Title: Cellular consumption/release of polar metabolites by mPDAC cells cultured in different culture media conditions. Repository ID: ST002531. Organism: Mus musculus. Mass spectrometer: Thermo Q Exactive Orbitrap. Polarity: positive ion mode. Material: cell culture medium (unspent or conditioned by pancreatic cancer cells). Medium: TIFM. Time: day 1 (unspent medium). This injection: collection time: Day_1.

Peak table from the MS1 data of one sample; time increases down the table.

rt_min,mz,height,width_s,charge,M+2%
12.82,334.966,1.2e5,12,-,-
12.82,407.044,1.0e5,7,-,-
12.82,407.032,6.8e4,11,-,-
12.82,342.203,6.1e4,77,-,-
12.84,234.078,9.5e5,11,-,-
12.84,221.037,3.2e5,11,-,-
12.84,212.106,1.2e5,26,-,-
12.84,429.013,6.5e4,10,-,-
12.84,216.067,5.3e4,10,-,-
12.84,262.064,4.6e4,10,-,-
12.84,283.166,4.3e4,95,-,-
12.84,296.098,3.7e4,11,-,-
12.86,121.088,5.3e5,5,-,-
12.86,236.056,1.4e5,7,-,-
12.86,429.027,9.7e4,10,-,-
12.86,100.087,4.2e4,28,-,-
12.86,284.198,4.2e4,46,-,-
12.87,298.059,9.7e4,14,-,-
12.87,299.055,7.6e4,14,-,-
12.87,200.129,7.5e4,52,-,-
12.87,326.197,7.4e4,69,-,-
12.87,278.026,7.3e4,24,-,-
12.87,103.087,6.9e4,47,-,-
12.87,213.095,6.6e4,42,-,-
12.87,177.103,3.7e4,5,-,-
12.89,70.065,6.7e5,5,-,-
12.89,236.999,5.4e5,17,-,-
12.89,133.089,2.3e5,22,-,-
12.89,123.056,7.3e4,204,-,-
12.89,278.013,6.9e4,13,-,-
12.89,225.124,5.4e4,87,-,-
12.89,253.047,5.1e4,8,-,-
12.89,103.956,5.0e4,11,-,-
12.89,419.317,4.8e4,22,-,-
12.89,254.176,4.3e4,19,-,-
12.89,222.149,3.9e4,11,-,-
12.91,138.108,1.5e5,11,-,-
12.91,212.085,1.2e5,77,-,-
12.91,174.149,8.0e4,174,-,-
12.91,142.087,6.7e4,71,-,-
12.91,865.308,6.6e4,6,-,-
12.91,183.113,5.1e4,67,-,-
12.91,276.145,5.0e4,42,-,-
12.91,252.973,4.4e4,8,-,-
12.93,152.048,4.3e5,335,-,-
12.93,258.981,1.2e5,14,-,-
12.93,226.181,9.8e4,221,-,-
12.93,133.073,8.9e4,8,-,-
12.93,213.160,7.4e4,43,-,-
12.93,228.233,6.7e4,16,-,-
12.93,210.113,6.4e4,30,-,-
12.93,156.102,5.3e4,24,-,-
12.93,253.192,5.0e4,14,-,-
12.93,350.327,4.6e4,18,-,-
12.93,133.130,4.3e4,20,-,-
12.93,451.009,4.2e4,13,-,-
12.95,70.065,8.0e5,7,1,-
12.95,120.104,6.6e5,7,-,-
12.95,220.134,1.1e5,72,-,-
12.95,438.380,7.2e4,19,-,-
12.95,234.186,6.4e4,59,-,-
12.95,259.191,6.3e4,67,-,-
12.95,394.354,6.1e4,12,-,-
12.95,168.069,5.5e4,35,-,-
12.95,196.081,5.0e4,48,-,-
12.95,186.149,4.9e4,113,-,-
12.95,214.181,4.6e4,36,-,-
12.95,115.618,4.6e4,23,-,-
12.95,187.145,4.5e4,58,-,-
12.95,275.278,4.5e4,46,-,-
12.95,347.107,4.2e4,6,-,-
12.95,218.139,4.0e4,34,-,-
12.97,134.095,7.0e5,12,-,-
12.97,159.501,1.3e5,18,-,-
12.97,135.587,9.1e4,12,-,-
12.97,523.469,6.5e4,12,-,-
12.97,350.417,6.3e4,25,-,-
12.97,213.124,5.3e4,80,-,-
12.97,257.223,5.2e4,61,-,-
12.97,144.157,4.7e4,26,-,-
12.97,162.562,4.5e4,20,-,-
12.97,197.556,4.5e4,20,-,-
12.97,184.731,4.4e4,23,-,-
12.97,250.889,4.4e4,29,-,-
12.97,437.022,4.3e4,20,-,-
12.97,256.176,4.2e4,10,-,-
12.97,97.076,4.2e4,37,-,-
12.97,209.154,3.9e4,13,-,-
12.97,205.905,3.8e4,14,-,-
12.97,224.266,3.7e4,6,-,-
12.97,121.901,3.7e4,12,-,-
12.97,217.119,3.7e4,100,-,-
12.99,135.085,7.3e5,13,-,-
12.99,344.186,1.8e5,12,-,-
12.99,424.011,1.5e5,11,-,-
12.99,188.445,8.2e4,13,-,-
12.99,331.134,6.9e4,13,-,-
12.99,159.559,6.1e4,26,-,-
12.99,184.109,6.1e4,32,-,-
12.99,271.363,5.5e4,29,-,-
12.99,231.125,5.4e4,23,-,-
12.99,216.327,5.2e4,29,-,-
12.99,297.020,4.8e4,8,-,-
12.99,384.584,4.6e4,34,-,-
12.99,246.157,4.6e4,10,-,-
12.99,192.273,4.3e4,31,-,-
12.99,301.950,4.2e4,26,-,-
12.99,232.649,4.2e4,32,-,-
12.99,320.609,4.2e4,11,-,-
12.99,360.173,4.2e4,8,-,-
12.99,119.329,4.1e4,23,-,-
12.99,104.427,4.1e4,36,-,-
12.99,292.016,4.0e4,6,-,-
12.99,128.709,4.0e4,18,-,-
12.99,485.011,4.0e4,10,-,-
12.99,237.908,4.0e4,10,-,-
12.99,411.561,3.9e4,22,-,-
12.99,122.097,3.9e4,14,-,-
12.99,149.338,3.7e4,15,-,-
13.01,137.111,7.1e5,23,-,-
13.01,133.104,2.9e5,22,-,-
13.01,265.188,2.6e5,8,-,-
13.01,74.079,1.9e5,22,-,-
13.01,133.075,1.5e5,13,-,-
13.01,133.119,1.4e5,7,-,-
13.01,130.108,1.2e5,66,-,-
13.01,161.097,1.1e5,40,-,-
13.01,149.024,6.9e4,55,-,-
13.01,188.958,6.7e4,38,-,-
13.01,246.207,5.5e4,58,-,-
13.01,245.150,5.3e4,38,-,-
13.01,141.079,5.0e4,12,-,-
13.01,92.482,4.9e4,22,-,-
13.01,74.024,4.6e4,17,-,-
13.01,195.060,4.3e4,14,-,-
13.01,165.625,4.0e4,20,-,-
13.03,133.103,7.4e5,23,-,-
13.03,120.104,6.8e5,7,-,-
13.03,210.090,4.8e5,17,-,-
13.03,155.079,2.7e5,13,-,-
13.03,133.111,1.9e5,13,-,-
13.03,138.120,1.8e5,22,-,-
13.03,138.110,1.6e5,18,-,-
13.03,133.117,1.4e5,12,-,-
13.03,140.119,1.3e5,18,-,-
13.03,211.075,1.3e5,23,-,-
13.03,270.205,1.1e5,11,-,-
13.03,638.012,1.0e5,16,-,-
13.03,212.129,8.7e4,69,-,-
13.03,212.088,8.5e4,11,-,-
13.03,244.119,7.4e4,22,-,-
13.03,387.311,6.0e4,17,-,-
13.03,139.121,5.9e4,13,-,-
13.03,245.196,5.6e4,20,-,-
13.03,294.447,5.5e4,26,-,-
13.03,151.016,4.6e4,16,-,-
13.03,179.950,4.3e4,11,-,-
13.03,283.026,4.3e4,16,-,-
13.03,198.124,4.3e4,21,-,-
13.03,135.098,4.2e4,23,-,-
13.03,130.864,4.1e4,23,-,-
13.03,287.221,4.0e4,23,-,-
13.05,133.113,2.7e5,12,1,-
13.05,133.083,2.3e5,7,-,-
13.05,134.103,2.0e5,20,-,-
13.05,133.114,1.4e5,23,-,-
13.05,133.108,1.1e5,18,-,-
13.05,246.244,1.0e5,73,-,-
13.05,182.078,8.6e4,17,-,-
13.05,753.782,8.6e4,13,-,-
13.05,160.181,7.8e4,14,-,-
13.05,177.088,7.8e4,20,-,-
13.05,423.998,7.4e4,8,-,-
13.05,138.132,6.5e4,14,-,-
13.05,159.442,5.8e4,16,-,-
13.05,221.017,5.8e4,19,-,-
13.05,144.048,5.6e4,17,-,-
13.05,138.099,5.3e4,17,-,-
13.05,662.495,5.0e4,16,-,-
13.05,116.084,4.7e4,14,-,-
13.05,264.963,4.6e4,26,-,-
13.07,177.062,3.8e5,16,-,-
13.07,212.106,1.0e5,30,-,-
13.07,482.406,5.6e4,42,-,-
13.07,256.176,5.4e4,18,-,-
13.07,163.116,4.5e4,44,-,-
13.09,134.095,6.9e5,12,-,-
13.09,217.054,1.4e5,16,-,-
13.09,180.045,9.6e4,153,-,-
13.09,662.513,6.8e4,19,-,-
13.09,275.039,6.7e4,18,-,-
13.09,300.202,6.3e4,18,-,-
13.09,136.062,5.9e4,153,-,-
13.09,166.065,5.7e4,64,-,-
13.09,350.414,5.6e4,23,-,-
13.09,212.150,5.6e4,60,-,-
13.09,226.108,5.1e4,16,-,-
13.09,208.128,5.1e4,25,-,-
13.09,227.139,4.8e4,23,-,-
13.09,211.093,4.4e4,5,-,-
